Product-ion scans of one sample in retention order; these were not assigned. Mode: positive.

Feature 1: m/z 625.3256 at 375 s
strong (>30%): 622.0283
medium (5-30%): 623.0316 540.0052
weak (<5%): 558.0181 477.9873

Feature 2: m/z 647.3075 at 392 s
strong (>30%): 334.1418
medium (5-30%): 335.1451 337.1047 352.1526
weak (<5%): 336.1538

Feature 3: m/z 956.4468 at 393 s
strong (>30%): 334.1422
medium (5-30%): 335.1450 352.1524
weak (<5%): 336.1526

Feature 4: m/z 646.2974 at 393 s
strong (>30%): 334.1412
medium (5-30%): 335.1454 352.1503 337.1077 336.1554

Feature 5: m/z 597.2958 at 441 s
strong (>30%): 227.0707 286.1443 312.1597 112.0760 184.0738 512.2082 201.0540
medium (5-30%): 341.3041 169.0661 595.2783 192.1027 199.0748 164.1080 287.1471

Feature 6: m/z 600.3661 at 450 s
strong (>30%): 166.0867 184.0734
medium (5-30%): 341.3039 167.0902 124.9999 155.0073
weak (<5%): 227.0681 512.2003 365.0981 201.0499 185.0826

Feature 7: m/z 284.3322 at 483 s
strong (>30%): 284.3327 201.0546
medium (5-30%): 143.0504 135.0428 171.0469
weak (<5%): 116.0591

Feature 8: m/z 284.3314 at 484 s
strong (>30%): 284.3315
medium (5-30%): 201.0554 135.0439 143.0463
weak (<5%): 171.0419 85.0994 115.0541 202.0600

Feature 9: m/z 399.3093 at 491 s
strong (>30%): 399.3080
medium (5-30%): 339.2212
weak (<5%): 357.2290 184.0739 264.2659 313.2032 125.0033 175.0205 181.0242

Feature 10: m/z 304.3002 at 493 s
strong (>30%): 304.3003
medium (5-30%): 80.0502
weak (<5%): 80.0337

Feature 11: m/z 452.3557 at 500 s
strong (>30%): 452.3528
medium (5-30%): 352.2968 353.2975

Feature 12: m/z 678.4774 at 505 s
strong (>30%): 184.0734 678.4854
medium (5-30%): 185.0742

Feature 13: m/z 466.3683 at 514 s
strong (>30%): 466.3670
medium (5-30%): 352.3003
weak (<5%): 353.3042

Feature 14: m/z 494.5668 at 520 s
strong (>30%): 494.5661
medium (5-30%): 492.3837
weak (<5%): 378.3104

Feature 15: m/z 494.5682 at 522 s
strong (>30%): 494.5661
medium (5-30%): 492.3847
weak (<5%): 184.0745

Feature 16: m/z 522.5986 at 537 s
strong (>30%): 522.5973
weak (<5%): 184.0748 270.3138 520.5828

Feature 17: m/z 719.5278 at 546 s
strong (>30%): 719.5273
medium (5-30%): 184.0748 308.2947
weak (<5%): 579.5302 309.3026 577.5123 306.2798

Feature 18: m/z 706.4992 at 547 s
strong (>30%): 184.0736
medium (5-30%): 365.1050 706.5018 185.0756
weak (<5%): 125.0010 186.0788

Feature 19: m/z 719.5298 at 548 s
strong (>30%): 719.5292
medium (5-30%): 308.2953 184.0739 579.5305 577.5217 575.5016
weak (<5%): 306.2762 309.2975

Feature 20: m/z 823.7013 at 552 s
strong (>30%): 423.3460 821.5947 184.0739
medium (5-30%): 424.3482 764.5905 765.4721 425.3543 640.6095 365.1100
weak (<5%): 146.9835 766.4858 162.9554 767.4833

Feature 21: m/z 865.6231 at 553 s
strong (>30%): 865.6215
medium (5-30%): 808.5815 603.5343 749.5090 809.5955 184.0728 625.5162 146.9819 604.5322 262.0508 810.5876
weak (<5%): 605.5447

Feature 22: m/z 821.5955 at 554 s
strong (>30%): 821.5950
medium (5-30%): 184.0734
weak (<5%): 162.9561 365.1060 764.5970 640.5988 185.0761 603.5301 765.4744 766.4917

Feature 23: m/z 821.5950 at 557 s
strong (>30%): 821.5983
medium (5-30%): 184.0710 764.5938
weak (<5%): 640.5944 162.9540 808.5845 365.1012

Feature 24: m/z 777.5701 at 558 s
strong (>30%): 777.5714
medium (5-30%): 184.0730
weak (<5%): 146.9807 723.4929 577.5174 599.5040 389.3039 639.5637 605.5536 774.5094 185.0776

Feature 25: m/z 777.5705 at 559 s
strong (>30%): 777.5707
medium (5-30%): 184.0729
weak (<5%): 146.9811 723.4941 577.5211 599.5045 639.5713 389.2995 390.3111 494.5600 724.4835 575.4951 600.5017

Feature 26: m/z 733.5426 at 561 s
strong (>30%): 733.5438 184.0728
medium (5-30%): 589.5558
weak (<5%): 590.5611

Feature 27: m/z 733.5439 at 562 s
strong (>30%): 733.5454
medium (5-30%): 184.0731
weak (<5%): 589.5582 590.5529 185.0752 591.5660

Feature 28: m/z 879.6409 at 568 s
strong (>30%): 879.6373
weak (<5%): 305.9771 184.0726 808.5826 506.3608 809.5815 502.3280 283.9974 749.5025 507.3613 603.5381 257.2447 577.5221 86.0917

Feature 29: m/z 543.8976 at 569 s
strong (>30%): 494.0088

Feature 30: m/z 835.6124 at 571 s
strong (>30%): 835.6116 184.0737
medium (5-30%): 185.0776

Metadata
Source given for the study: food metagenome
Mass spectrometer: maXis
Preparation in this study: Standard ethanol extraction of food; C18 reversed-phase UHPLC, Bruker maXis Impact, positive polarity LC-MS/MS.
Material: Bagel
Extract: ethanol
Method: C18 RP-UHPLC, maXis Impact, positive LC-MS/MS
Data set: GFOP - Food - Plate13 complex
